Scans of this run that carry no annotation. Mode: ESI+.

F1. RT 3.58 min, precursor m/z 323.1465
139.052=20.6,
159.116=24.2,
180.028=19.6,
189.118=26.3,
193.142=26.8,
197.093=18.6,
240.910=33.0,
267.119=30.9,
276.935=19.1,
281.033=24.7,
290.191=38.7,
291.038=16.5,
321.184=29.4,
323.146=100.0

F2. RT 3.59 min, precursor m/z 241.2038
95.086=26.1,
108.089=15.2,
111.084=26.5,
123.111=29.2,
140.149=28.0,
141.153=22.2,
149.093=25.3,
171.959=23.0,
203.128=15.2,
208.105=16.3,
221.091=17.5,
223.115=15.2,
225.112=28.4,
241.204=100.0

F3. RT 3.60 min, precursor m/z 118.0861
87.978=1.3,
118.087=100.0

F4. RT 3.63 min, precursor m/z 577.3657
89.065=43.2,
127.113=40.0,
129.100=38.1,
133.087=100.0,
177.111=41.9,
221.140=54.8,
230.149=45.8,
232.130=36.1,
303.029=38.7,
335.167=51.0,
337.095=37.4,
518.787=38.1,
524.841=36.8,
568.853=45.2

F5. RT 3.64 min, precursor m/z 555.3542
89.061=40.7,
133.090=50.7,
166.087=43.6,
234.983=42.8,
246.003=56.4,
252.089=40.7,
381.193=42.8,
491.147=42.1,
492.139=45.7,
493.216=49.3,
512.252=41.4,
546.849=48.6,
553.310=100.0,
553.368=47.9

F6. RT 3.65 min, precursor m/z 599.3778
89.057=70.9,
131.068=70.3,
133.086=100.0,
141.068=49.7,
155.100=50.3,
224.992=47.8,
253.040=40.0,
268.137=40.0,
327.186=39.4,
331.700=41.9,
421.218=49.0,
590.862=93.6,
592.376=40.0,
599.377=61.9

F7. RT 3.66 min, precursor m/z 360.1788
125.053=34.0,
139.075=38.3,
143.107=46.8,
163.074=100.0,
175.075=39.0,
181.062=41.1,
207.016=46.8,
239.998=36.2,
269.095=39.0,
301.222=36.2,
320.116=34.7,
325.193=44.0,
342.165=37.6,
342.194=39.7

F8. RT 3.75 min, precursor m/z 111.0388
91.026=92.9,
95.028=100.0,
98.979=39.3

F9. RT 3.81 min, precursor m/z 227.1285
127.075=20.5,
127.114=30.0,
128.115=26.8,
135.042=24.2,
145.101=27.4,
149.060=33.2,
149.094=27.4,
163.113=24.7,
181.121=25.8,
182.123=28.4,
208.139=30.0,
209.127=24.7,
216.101=32.6,
227.130=100.0

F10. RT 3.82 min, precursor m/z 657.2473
157.059=25.9,
167.067=24.7,
177.115=31.7,
181.049=100.0,
218.060=21.2,
280.144=24.7,
317.167=25.5,
343.088=24.3,
421.092=21.6,
489.114=22.4,
586.346=21.6,
596.382=20.8,
614.248=25.1,
623.223=21.6

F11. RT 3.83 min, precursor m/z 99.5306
80.992=35.4,
99.531=100.0

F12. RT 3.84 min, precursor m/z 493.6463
89.060=77.7,
102.070=63.1,
118.086=95.4,
124.084=59.2,
164.100=88.5,
199.126=77.7,
221.136=100.0,
230.120=57.7,
243.153=50.0,
276.846=55.4,
280.141=50.8,
321.173=59.2,
343.100=47.7,
482.302=53.1

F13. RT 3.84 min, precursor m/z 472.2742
125.098=27.4,
142.095=31.9,
145.050=73.5,
145.072=39.2,
155.127=35.3,
163.059=31.4,
168.068=32.8,
173.076=27.0,
181.073=31.4,
245.103=26.5,
278.141=27.4,
325.112=100.0,
337.161=27.4,
416.239=27.4

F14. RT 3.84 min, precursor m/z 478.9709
108.056=61.5,
123.047=45.1,
124.081=59.0,
133.087=62.3,
191.078=45.1,
199.122=54.1,
213.159=44.3,
237.087=50.8,
281.156=51.7,
283.167=100.0,
297.143=44.3,
373.202=44.3,
477.233=65.6,
477.294=53.3

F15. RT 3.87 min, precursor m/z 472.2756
102.064=49.6,
145.049=100.0,
155.098=73.5,
163.059=47.9,
212.104=58.1,
215.126=47.9,
219.101=47.9,
222.053=47.0,
269.839=61.5,
311.012=49.6,
317.206=50.4,
365.249=48.7,
390.868=49.6,
458.010=51.3

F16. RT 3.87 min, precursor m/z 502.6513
89.059=42.4,
124.084=45.0,
133.099=57.6,
140.073=50.3,
155.095=46.4,
162.109=49.7,
170.048=100.0,
173.108=55.6,
184.159=72.2,
223.151=47.0,
336.168=89.4,
353.192=71.5,
389.282=55.0,
400.795=42.4

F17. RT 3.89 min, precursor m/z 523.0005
89.058=80.6,
133.086=100.0,
142.090=55.4,
146.099=64.7,
235.169=54.7,
449.145=49.6,
472.524=51.8,
499.083=56.1,
507.508=59.0,
507.991=46.0,
511.992=48.2,
519.296=53.2,
521.227=46.0,
521.319=69.8

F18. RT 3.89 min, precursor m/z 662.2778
125.038=46.2,
177.056=84.9,
181.047=43.2,
209.079=100.0,
210.082=43.9,
213.101=43.9,
225.082=48.5,
279.090=46.2,
282.902=63.6,
338.176=49.2,
375.097=43.2,
385.130=44.7,
492.139=43.9,
552.321=48.5

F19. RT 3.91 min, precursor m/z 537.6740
133.084=100.0,
146.087=30.1,
155.097=30.5,
221.136=95.5,
296.212=34.1,
297.109=31.8,
306.861=30.5,
336.168=50.7,
395.199=28.7,
437.305=32.3,
484.268=30.5,
490.276=30.1,
526.650=32.7,
537.679=31.8

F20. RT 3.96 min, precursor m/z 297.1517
139.108=36.7,
141.092=39.8,
165.069=32.0,
185.099=32.0,
205.067=44.5,
206.111=39.1,
209.097=31.2,
210.120=44.5,
233.096=47.7,
251.107=38.3,
254.060=41.4,
271.006=53.9,
279.153=42.2,
297.156=100.0

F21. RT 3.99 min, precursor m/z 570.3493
80.055=68.8,
133.086=58.1,
134.087=55.4,
155.100=64.3,
168.073=62.5,
177.114=87.5,
200.141=100.0,
241.105=57.1,
271.131=52.7,
324.091=52.7,
366.137=61.6,
487.164=66.1,
547.031=56.2,
562.369=57.1

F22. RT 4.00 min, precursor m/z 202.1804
87.033=36.9,
102.088=37.8,
127.082=25.2,
129.098=60.4,
146.072=36.9,
157.119=42.3,
161.071=47.8,
167.919=27.0,
178.957=41.4,
186.164=39.6,
202.179=100.0

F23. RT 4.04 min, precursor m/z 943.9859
167.077=52.7,
180.077=47.3,
232.073=41.8,
261.081=45.2,
273.115=43.8,
325.126=38.4,
378.195=43.8,
428.252=39.7,
475.199=45.9,
700.765=43.1,
804.171=57.5,
924.021=52.1,
941.434=48.6,
943.993=100.0

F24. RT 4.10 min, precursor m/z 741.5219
125.093=12.1,
167.108=11.5,
177.082=12.6,
201.087=11.9,
212.199=41.2,
213.203=11.9,
234.182=20.5,
243.084=10.7,
279.241=39.7,
315.266=19.8,
337.247=100.0,
338.012=13.0,
338.252=16.8,
720.340=12.8

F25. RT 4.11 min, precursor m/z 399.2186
141.089=66.7,
153.086=50.9,
212.201=68.5,
279.160=47.2,
309.287=58.3,
327.245=55.6,
337.183=52.8,
339.036=50.9,
345.274=63.9,
347.185=61.1,
353.346=52.8,
371.213=96.3,
389.231=72.2,
399.216=100.0

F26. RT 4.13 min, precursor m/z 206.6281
95.047=76.8,
119.049=52.3,
132.829=45.3,
140.903=51.2,
159.009=98.8,
164.041=46.5,
172.071=94.2,
181.978=46.5,
186.164=73.2,
189.116=62.8,
195.118=100.0,
196.017=23.3,
204.126=59.3,
205.127=64.0

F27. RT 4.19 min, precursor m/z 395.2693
118.086=100.0,
119.082=20.6,
149.023=17.4,
189.096=19.0,
193.125=13.3,
198.967=18.7,
221.118=15.5,
238.129=12.7,
269.728=13.0,
271.121=15.5,
279.183=14.6,
281.136=18.4,
364.197=24.7,
377.241=17.1

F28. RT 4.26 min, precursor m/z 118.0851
91.070=17.9,
118.089=100.0

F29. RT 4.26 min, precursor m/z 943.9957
131.045=41.9,
167.070=41.1,
173.079=48.8,
234.983=47.3,
297.723=43.4,
367.147=41.9,
471.142=41.1,
481.163=41.1,
504.185=45.0,
541.336=47.3,
710.661=41.1,
881.107=46.5,
901.356=41.9,
943.998=100.0

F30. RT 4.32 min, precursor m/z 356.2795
123.118=9.1,
140.069=11.6,
141.101=11.1,
143.068=9.5,
185.118=11.1,
191.147=10.1,
195.103=8.8,
217.248=9.3,
241.135=17.2,
260.022=9.3,
314.817=10.0,
337.252=8.7,
342.338=8.5,
356.279=100.0

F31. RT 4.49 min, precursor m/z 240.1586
105.033=96.5,
134.094=64.9,
139.113=100.0,
145.125=70.2,
164.079=96.5,
203.105=87.7,
221.156=73.7

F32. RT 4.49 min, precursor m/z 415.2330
151.110=37.2,
152.109=43.1,
183.106=47.4,
185.096=38.7,
210.126=35.0,
227.139=36.5,
229.150=38.7,
251.162=46.7,
314.272=100.0,
315.283=42.3,
354.890=35.8,
371.180=46.7,
379.292=47.4,
415.238=56.2

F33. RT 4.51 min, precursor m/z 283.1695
97.103=44.7,
99.042=42.3,
107.048=100.0,
108.054=53.6,
109.106=61.0,
121.062=50.4,
125.098=56.1,
142.956=48.0,
172.118=40.6,
185.153=39.8,
248.084=48.0,
261.064=59.3,
269.089=57.7,
281.216=49.6

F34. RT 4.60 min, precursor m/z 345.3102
95.082=8.0,
105.037=9.4,
107.083=10.1,
150.102=8.7,
173.110=8.7,
193.119=10.0,
203.136=8.5,
239.204=9.0,
240.232=65.9,
241.237=11.0,
242.236=13.9,
311.225=9.0,
316.916=9.4,
345.313=100.0

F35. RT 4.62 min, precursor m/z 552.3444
102.068=63.5,
107.069=40.5,
124.082=54.5,
133.083=100.0,
166.089=59.5,
175.095=48.5,
177.079=50.0,
177.113=49.5,
221.139=91.0,
243.146=44.5,
291.177=37.5,
295.149=46.0,
384.008=51.0,
552.350=44.0

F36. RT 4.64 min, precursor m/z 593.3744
87.044=47.8,
89.058=82.0,
122.118=42.8,
124.079=100.0,
131.070=55.9,
133.084=74.5,
175.103=75.8,
177.111=74.5,
200.127=43.5,
221.137=50.3,
265.177=46.6,
287.178=60.9,
339.200=41.6,
589.348=42.8

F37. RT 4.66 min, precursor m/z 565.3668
81.071=54.6,
102.069=70.8,
124.078=90.8,
168.112=54.6,
177.113=76.2,
181.126=60.0,
199.127=73.8,
221.137=63.9,
253.135=53.9,
356.716=69.2,
377.183=60.0,
563.296=63.1,
563.353=100.0,
565.368=77.7

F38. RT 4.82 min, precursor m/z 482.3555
123.041=39.5,
123.118=54.2,
140.065=46.5,
147.102=39.5,
202.109=40.3,
251.131=55.8,
307.275=50.4,
308.019=55.0,
365.199=45.0,
365.281=100.0,
399.252=43.4,
462.308=43.4,
463.288=43.4,
469.018=43.4

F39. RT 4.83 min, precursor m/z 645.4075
133.086=14.7,
155.106=14.5,
190.117=14.3,
240.233=43.0,
241.143=13.8,
263.222=13.8,
285.140=14.5,
307.287=17.8,
343.290=18.9,
365.278=100.0,
366.291=23.8,
394.180=14.3,
415.230=15.0,
424.300=15.2

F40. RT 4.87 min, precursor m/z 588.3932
133.092=50.8,
137.817=65.0,
157.084=56.7,
168.108=65.8,
171.140=82.5,
175.106=47.5,
195.130=52.5,
219.124=48.3,
240.093=62.5,
245.140=55.0,
298.173=48.3,
365.275=100.0,
429.265=49.2,
555.362=57.5

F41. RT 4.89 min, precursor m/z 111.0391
87.000=61.1,
88.024=100.0,
99.012=44.4,
99.115=12.0,
100.956=27.8,
105.013=47.2,
108.017=55.6,
111.037=70.4

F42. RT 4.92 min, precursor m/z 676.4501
89.055=49.1,
133.084=52.7,
171.136=85.7,
183.130=50.0,
199.121=62.5,
265.164=48.2,
301.180=56.2,
371.176=57.1,
533.291=48.2,
606.776=47.3,
622.359=52.7,
653.786=49.1,
660.423=79.4,
676.446=100.0

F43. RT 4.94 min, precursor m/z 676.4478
111.071=57.7,
117.092=54.9,
133.088=49.6,
165.094=64.8,
171.139=93.7,
191.116=56.7,
219.852=64.0,
220.126=62.2,
326.015=49.6,
326.112=59.5,
493.128=54.9,
613.327=55.9,
659.421=100.0,
673.387=54.1

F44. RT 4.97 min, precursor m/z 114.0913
84.049=14.6,
114.091=100.0

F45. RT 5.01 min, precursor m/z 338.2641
85.027=21.5,
93.073=21.2,
123.118=25.8,
127.039=21.9,
151.098=25.0,
162.811=21.5,
171.138=85.4,
172.141=21.9,
177.095=21.2,
223.150=21.2,
231.098=23.8,
287.218=23.1,
297.107=24.6,
338.265=100.0

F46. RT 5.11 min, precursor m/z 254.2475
133.060=60.5,
163.067=26.6,
163.113=49.5,
176.990=44.9,
177.114=56.9,
219.215=59.6,
227.129=100.0,
235.205=27.5,
236.142=59.6,
237.216=59.6,
239.143=57.8,
239.238=13.8,
248.924=40.4

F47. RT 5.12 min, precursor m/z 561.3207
120.956=47.7,
175.096=26.9,
230.256=27.3,
233.091=30.6,
248.084=31.0,
275.130=100.0,
275.178=30.1,
276.129=34.3,
319.178=28.2,
371.303=29.2,
421.108=30.6,
444.338=27.3,
558.392=27.3,
558.641=30.1

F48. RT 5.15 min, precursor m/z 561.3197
120.957=40.0,
146.097=37.6,
171.133=32.3,
218.889=37.6,
275.132=100.0,
275.208=32.3,
277.114=31.2,
292.155=28.2,
355.213=28.2,
443.814=31.8,
447.293=33.5,
513.864=32.3,
517.770=35.9,
543.323=39.4

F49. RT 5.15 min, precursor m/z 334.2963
83.053=34.9,
99.044=46.0,
123.080=31.6,
126.089=42.8,
138.965=34.9,
149.059=100.0,
150.065=98.7,
250.256=35.5,
281.266=30.3,
299.190=39.5,
301.094=42.1,
316.276=29.0,
317.295=38.2,
319.292=39.5

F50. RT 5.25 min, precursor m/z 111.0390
87.002=77.2,
88.026=89.9,
97.026=59.5,
99.012=100.0,
100.036=98.7

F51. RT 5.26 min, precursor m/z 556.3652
171.099=17.1,
247.130=18.0,
264.882=18.3,
267.165=33.2,
270.175=100.0,
270.212=18.9,
271.177=24.0,
275.135=21.6,
287.207=21.9,
337.190=19.5,
443.090=18.6,
483.249=17.4,
501.322=18.0,
523.321=18.6

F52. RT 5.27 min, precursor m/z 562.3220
120.954=18.6,
128.117=14.4,
156.087=11.8,
169.085=14.8,
228.116=13.5,
275.129=100.0,
276.127=21.1,
277.121=14.0,
293.138=26.4,
297.112=18.8,
313.204=11.2,
371.238=11.2,
397.284=13.1,
407.160=16.3

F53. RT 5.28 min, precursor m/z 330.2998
93.067=18.6,
105.039=25.2,
112.848=22.4,
123.080=19.3,
149.060=77.2,
149.096=27.2,
264.264=46.6,
274.252=26.2,
294.277=100.0,
295.228=33.4,
295.278=46.9,
312.286=27.6,
313.294=30.3,
330.295=65.2

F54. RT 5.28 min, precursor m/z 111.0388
88.023=66.7,
89.504=54.4,
90.524=54.4,
98.512=100.0,
111.037=77.1

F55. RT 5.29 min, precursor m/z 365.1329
119.090=33.8,
120.924=47.7,
137.136=45.7,
145.103=35.1,
163.039=35.8,
177.045=36.4,
209.075=37.7,
249.075=35.1,
267.100=39.1,
267.152=35.1,
297.110=100.0,
327.129=46.4,
347.177=45.0,
351.278=43.7

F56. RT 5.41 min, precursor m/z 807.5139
118.084=38.0,
132.989=34.7,
135.074=34.7,
167.106=41.3,
187.109=35.3,
203.116=40.0,
268.262=100.0,
342.161=50.0,
372.315=38.0,
393.307=41.3,
411.290=41.3,
437.184=34.7,
742.413=35.3,
764.402=37.3

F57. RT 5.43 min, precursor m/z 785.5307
254.180=9.5,
268.262=100.0,
268.304=9.2,
269.266=10.1,
270.276=8.3,
271.075=7.7,
293.087=7.3,
371.326=48.1,
372.331=10.4,
383.245=7.4,
480.287=7.3,
506.281=7.0,
542.433=8.6,
571.328=7.6

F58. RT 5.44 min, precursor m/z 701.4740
135.121=22.4,
139.115=19.7,
157.087=21.7,
171.141=22.7,
183.144=21.4,
199.133=24.1,
268.263=57.3,
290.244=29.8,
295.932=19.3,
299.695=19.0,
393.308=100.0,
394.310=41.0,
517.263=19.0,
538.851=28.1

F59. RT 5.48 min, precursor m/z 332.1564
130.975=5.9,
148.989=100.0,
149.059=26.2,
150.982=10.9,
166.996=15.1,
179.106=6.5,
191.171=5.6,
234.243=6.6,
268.266=13.7,
269.268=19.7,
270.268=10.5,
279.225=6.2,
330.318=11.6,
332.159=7.2

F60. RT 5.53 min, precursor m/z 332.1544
109.100=10.6,
148.122=10.9,
148.989=26.3,
149.059=100.0,
150.061=19.8,
151.081=10.2,
167.001=10.2,
195.144=10.7,
217.214=10.6,
234.244=38.6,
268.272=13.0,
269.261=12.3,
272.182=9.9,
297.212=14.0

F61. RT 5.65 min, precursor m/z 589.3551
120.955=61.4,
151.112=32.8,
157.084=32.8,
213.168=38.6,
235.135=32.3,
240.198=35.4,
249.172=32.3,
279.093=37.6,
286.239=29.6,
287.191=29.1,
289.143=100.0,
369.249=30.7,
399.236=31.2,
409.103=30.7

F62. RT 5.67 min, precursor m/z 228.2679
82.948=15.9,
90.977=20.6,
119.914=13.5,
125.091=9.4,
143.108=3.6,
143.142=9.8,
149.059=8.3,
150.198=9.6,
159.965=8.6,
179.003=8.6,
189.181=2.8,
209.144=6.4,
213.151=8.3,
228.268=100.0

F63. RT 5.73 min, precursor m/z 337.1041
95.088=28.4,
157.032=35.8,
157.102=30.4,
209.121=42.6,
219.174=30.4,
223.127=30.4,
224.036=29.1,
239.198=45.9,
282.251=40.6,
282.281=33.1,
290.008=26.3,
319.284=29.1,
335.167=31.8,
337.109=100.0

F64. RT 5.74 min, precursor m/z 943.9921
249.043=50.8,
261.232=45.8,
317.164=48.3,
343.177=49.1,
358.227=100.0,
385.167=89.0,
386.188=51.7,
426.288=46.6,
519.286=51.7,
579.401=50.0,
639.380=77.1,
720.387=47.5,
742.391=56.8,
747.330=53.4

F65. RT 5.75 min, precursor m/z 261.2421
89.083=32.0,
99.121=25.1,
107.071=100.0,
108.911=13.8,
155.177=17.8,
172.113=30.0,
224.036=2.4,
242.239=21.5,
243.128=19.0,
261.241=56.3

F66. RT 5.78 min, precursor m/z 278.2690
89.058=44.0,
93.940=4.5,
107.069=84.3,
108.075=46.3,
149.018=38.8,
167.088=39.6,
175.078=35.8,
202.078=33.6,
205.099=47.8,
233.146=62.7,
261.123=12.7,
261.247=100.0,
261.281=24.6,
262.246=26.9

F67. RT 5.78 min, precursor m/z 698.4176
107.068=54.2,
187.023=32.2,
258.279=21.6,
261.243=64.5,
262.247=28.6,
263.244=21.3,
278.268=100.0,
279.273=24.9,
341.200=66.5,
342.208=34.2,
358.224=42.5,
359.229=46.2,
385.169=33.2,
696.401=23.9

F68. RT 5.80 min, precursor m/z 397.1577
115.006=36.9,
121.106=34.6,
169.049=30.2,
211.150=33.5,
227.134=41.9,
245.144=34.1,
273.170=35.7,
297.092=31.8,
317.199=100.0,
320.205=34.1,
335.237=30.7,
379.150=66.5,
379.313=40.2,
397.154=67.6

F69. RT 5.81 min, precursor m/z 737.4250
153.803=18.8,
171.170=16.6,
283.224=100.0,
284.230=36.3,
363.183=53.1,
364.185=35.3,
379.145=31.0,
380.146=17.3,
395.286=15.1,
623.411=18.0,
639.383=42.6,
639.526=15.6,
640.384=35.1,
737.433=17.1

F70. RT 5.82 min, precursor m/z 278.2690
85.099=20.8,
105.068=98.4,
142.092=26.1,
190.060=47.7,
205.079=34.6,
219.051=31.5,
233.131=40.8,
236.968=36.2,
245.227=36.2,
261.242=100.0,
262.249=33.1,
274.878=40.8

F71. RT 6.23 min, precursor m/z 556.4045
133.085=25.5,
139.075=12.5,
203.145=13.0,
210.157=15.6,
227.202=100.0,
228.214=29.3,
243.146=12.1,
273.920=15.0,
327.194=12.1,
461.147=13.8,
523.353=13.0,
539.379=59.7,
540.380=20.6,
556.402=30.2

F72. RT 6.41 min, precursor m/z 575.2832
133.085=7.8,
135.116=4.2,
136.119=3.9,
179.141=4.2,
221.148=4.4,
249.141=4.4,
305.158=6.2,
455.337=17.6,
456.338=7.8,
464.140=3.9,
495.340=6.5,
495.393=5.0,
533.544=4.6,
575.286=100.0

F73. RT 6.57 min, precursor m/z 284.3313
80.946=6.2,
83.052=4.7,
121.099=4.7,
129.085=5.4,
134.088=5.2,
139.073=5.0,
212.206=4.2,
219.213=5.3,
240.232=18.4,
252.920=3.8,
260.161=4.9,
266.224=4.0,
280.843=4.2,
284.330=100.0

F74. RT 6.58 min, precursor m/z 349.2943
89.057=87.7,
90.973=71.9,
111.113=74.4,
120.960=68.3,
133.090=70.7,
177.117=86.6,
195.120=63.4,
196.143=92.6,
227.200=100.0,
228.198=62.2,
243.228=79.2,
253.199=57.3,
261.075=67.0,
347.251=53.6

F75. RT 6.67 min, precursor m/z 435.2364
124.079=42.8,
239.157=38.1,
255.227=36.1,
262.191=35.4,
285.147=39.5,
315.226=33.3,
332.327=52.4,
355.277=100.0,
356.284=70.8,
383.176=35.4,
393.131=42.2,
414.186=53.8,
417.693=36.1,
421.355=34.7

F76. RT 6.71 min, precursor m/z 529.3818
124.075=41.2,
133.086=58.3,
153.126=45.3,
155.105=43.5,
166.090=42.9,
177.111=100.0,
200.130=41.2,
221.154=42.9,
335.750=41.8,
428.275=70.6,
428.755=42.4,
436.782=60.6,
437.281=77.1,
521.367=70.6

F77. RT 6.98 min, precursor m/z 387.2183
106.049=11.2,
129.062=16.4,
148.989=100.0,
149.013=15.5,
159.089=14.8,
167.003=11.5,
168.995=14.2,
187.036=14.8,
297.274=45.8,
313.665=9.9,
385.291=71.0,
385.347=11.9,
385.377=14.4,
387.216=37.7

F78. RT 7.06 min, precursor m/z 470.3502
89.058=21.7,
127.148=10.8,
133.086=43.2,
177.113=14.4,
195.124=43.6,
265.164=14.2,
362.221=11.3,
370.293=10.1,
391.344=100.0,
392.346=28.5,
451.366=16.7,
461.837=15.5,
462.336=15.3,
464.320=12.9

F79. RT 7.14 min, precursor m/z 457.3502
80.947=5.7,
97.101=6.0,
110.070=6.4,
149.130=6.2,
154.096=6.0,
206.862=6.2,
361.328=12.9,
362.337=7.7,
403.298=7.8,
422.979=6.2,
423.151=5.5,
423.372=7.6,
443.185=6.6,
457.350=100.0

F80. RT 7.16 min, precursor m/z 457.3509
103.055=11.4,
117.088=17.3,
150.061=12.1,
151.098=15.1,
182.099=13.0,
203.097=14.0,
303.057=11.4,
361.331=17.7,
367.071=11.4,
378.354=13.2,
397.206=16.2,
399.200=12.7,
425.378=16.2,
457.349=100.0

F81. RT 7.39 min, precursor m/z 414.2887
107.071=100.0,
108.072=10.3,
125.081=12.4,
164.095=11.1,
177.109=9.4,
186.145=9.7,
187.032=30.7,
199.128=11.1,
208.045=9.7,
317.304=96.5,
318.308=12.7,
334.336=17.6,
397.258=29.3,
412.283=10.4

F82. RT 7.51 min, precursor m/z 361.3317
85.099=46.0,
89.060=39.1,
91.057=32.3,
105.036=33.5,
133.081=34.2,
133.120=42.8,
151.097=63.3,
152.102=32.3,
163.076=100.0,
164.097=38.5,
165.082=38.5,
226.949=33.5,
250.085=31.1,
347.315=51.6

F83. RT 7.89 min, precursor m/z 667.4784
89.060=24.3,
98.110=19.0,
117.094=16.4,
133.086=57.9,
144.073=16.6,
175.133=16.6,
301.136=17.6,
317.710=24.3,
333.183=15.6,
627.449=16.4,
664.395=17.8,
664.490=16.4,
665.433=29.8,
667.479=100.0

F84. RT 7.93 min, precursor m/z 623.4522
86.108=27.5,
113.134=25.9,
117.092=43.0,
124.084=28.3,
133.086=30.7,
177.115=58.2,
267.097=26.3,
267.162=26.7,
405.770=29.1,
505.793=30.3,
614.927=63.7,
615.433=42.6,
618.918=39.5,
623.452=100.0

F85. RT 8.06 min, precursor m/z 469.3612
89.061=19.5,
133.086=100.0,
151.179=22.8,
166.096=17.3,
188.103=24.1,
199.124=16.5,
221.138=16.9,
340.202=25.1,
348.713=21.2,
351.197=43.6,
460.845=38.5,
461.351=29.0,
461.852=21.0,
463.316=19.5

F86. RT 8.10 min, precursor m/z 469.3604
80.055=48.8,
89.064=51.2,
133.085=70.8,
221.139=50.4,
284.818=53.6,
340.212=100.0,
348.731=50.4,
360.195=47.2,
407.349=48.0,
449.375=70.8,
460.863=69.3,
461.344=51.2,
463.335=60.6,
467.362=76.4

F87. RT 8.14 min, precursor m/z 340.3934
80.949=6.2,
163.075=4.5,
240.223=4.7,
255.103=4.5,
286.286=4.9,
323.869=4.7,
338.103=4.4,
340.395=100.0

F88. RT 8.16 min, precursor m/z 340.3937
147.999=7.0,
179.181=3.9,
190.883=1.0,
216.932=7.5,
224.889=6.7,
240.226=6.3,
305.172=6.3,
306.270=5.8,
340.393=100.0

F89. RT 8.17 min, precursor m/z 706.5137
117.092=10.6,
124.079=11.2,
197.222=10.6,
233.174=12.8,
253.297=11.2,
263.852=14.4,
350.914=12.8,
495.971=13.8,
512.024=12.6,
687.563=12.2,
702.565=16.0,
703.561=14.2,
704.455=11.2,
706.514=100.0

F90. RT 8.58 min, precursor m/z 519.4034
115.111=100.0,
117.089=17.8,
133.085=23.7,
173.152=64.7,
214.155=36.5,
233.174=23.9,
241.209=16.8,
243.154=27.5,
269.721=38.9,
291.216=21.1,
295.751=15.9,
330.250=16.3,
365.287=19.8,
510.888=17.4

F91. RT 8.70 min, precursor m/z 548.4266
115.112=100.0,
117.091=99.4,
133.084=28.3,
173.154=75.1,
174.157=31.2,
233.175=26.2,
240.726=25.2,
243.175=38.6,
269.719=26.8,
298.740=36.8,
301.221=35.2,
414.270=32.7,
542.382=50.8,
548.420=38.0

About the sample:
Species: Homo sapiens
Acquired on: maXis
Study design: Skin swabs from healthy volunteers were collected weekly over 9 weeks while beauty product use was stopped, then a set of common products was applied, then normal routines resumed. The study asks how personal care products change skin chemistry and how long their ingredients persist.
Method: C18 positive ESI, maXis Q-TOF
Treatment: personal products resumed
Material: skin swab, Arm
Time: week 9
Clinical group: healthy
Study: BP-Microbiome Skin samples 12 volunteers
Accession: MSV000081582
